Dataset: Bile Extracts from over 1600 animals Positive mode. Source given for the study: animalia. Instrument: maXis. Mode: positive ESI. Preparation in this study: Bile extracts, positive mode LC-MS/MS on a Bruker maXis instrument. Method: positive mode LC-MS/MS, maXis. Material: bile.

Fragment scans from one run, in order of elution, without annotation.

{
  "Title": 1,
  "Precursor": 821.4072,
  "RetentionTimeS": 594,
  "mz": [158.961, 163.097, 200.950, 216.921, 226.948, 354.896, 685.430, 686.335, 686.436, 687.430],
  "rel_int": [82, 34, 34, 137, 181, 36, 1000, 47, 469, 140]
}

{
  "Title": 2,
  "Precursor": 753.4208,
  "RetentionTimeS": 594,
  "mz": [135.001, 216.921, 218.925, 226.949, 344.861, 685.304, 685.427, 686.348, 686.431, 687.437],
  "rel_int": [72, 164, 57, 354, 60, 92, 1000, 71, 440, 167]
}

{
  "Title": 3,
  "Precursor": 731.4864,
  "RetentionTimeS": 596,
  "mz": [158.966, 200.949, 226.913, 226.947, 294.938, 686.435, 687.440, 688.387, 688.453, 689.450],
  "rel_int": [189, 101, 51, 215, 43, 609, 1000, 117, 241, 68]
}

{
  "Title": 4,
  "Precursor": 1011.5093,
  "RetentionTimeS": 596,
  "mz": [158.962, 200.950, 216.905, 216.926, 226.944, 352.893, 685.322, 685.432, 686.444, 687.446],
  "rel_int": [161, 122, 128, 207, 469, 112, 149, 1000, 406, 137]
}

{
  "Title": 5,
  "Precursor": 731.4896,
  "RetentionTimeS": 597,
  "mz": [158.962, 200.948, 226.949, 685.390, 685.432, 686.429, 687.240, 687.336, 687.441, 688.432],
  "rel_int": [184, 189, 470, 131, 111, 669, 73, 142, 1000, 247]
}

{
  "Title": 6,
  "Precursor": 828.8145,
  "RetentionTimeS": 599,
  "mz": [158.962, 200.953, 216.923, 218.918, 226.951, 294.937, 352.897, 354.893, 362.900, 420.884],
  "rel_int": [87, 189, 438, 126, 1000, 135, 303, 121, 126, 156]
}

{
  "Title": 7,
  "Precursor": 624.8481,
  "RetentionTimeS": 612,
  "mz": [158.962, 200.955, 216.921, 218.907, 226.948, 393.970, 540.007, 558.023, 622.027, 623.037],
  "rel_int": [225, 91, 376, 72, 535, 72, 105, 126, 1000, 198]
}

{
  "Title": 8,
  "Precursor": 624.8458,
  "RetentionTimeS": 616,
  "mz": [158.963, 200.948, 216.923, 218.916, 226.952, 413.970, 540.012, 557.995, 622.029, 623.022],
  "rel_int": [483, 76, 483, 142, 743, 72, 175, 75, 1000, 259]
}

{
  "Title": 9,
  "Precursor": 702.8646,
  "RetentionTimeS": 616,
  "mz": [158.964, 226.951, 227.953, 228.941, 294.931, 362.927, 430.903],
  "rel_int": [241, 1000, 75, 23, 42, 149, 31]
}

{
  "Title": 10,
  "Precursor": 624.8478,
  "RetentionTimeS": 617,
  "mz": [158.963, 200.945, 216.921, 218.910, 226.949, 413.964, 477.977, 539.998, 622.029, 623.033],
  "rel_int": [306, 113, 481, 102, 623, 108, 76, 147, 1000, 218]
}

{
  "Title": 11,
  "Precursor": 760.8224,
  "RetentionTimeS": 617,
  "mz": [158.958, 200.955, 216.886, 216.922, 218.923, 226.952, 352.838, 352.892, 354.891, 362.920],
  "rel_int": [94, 145, 58, 483, 150, 1000, 48, 132, 45, 58]
}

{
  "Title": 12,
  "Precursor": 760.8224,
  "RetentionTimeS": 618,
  "mz": [158.963, 200.949, 216.922, 218.919, 226.908, 226.950, 352.901, 354.883, 362.922, 488.848],
  "rel_int": [211, 129, 671, 174, 72, 1000, 201, 55, 82, 58]
}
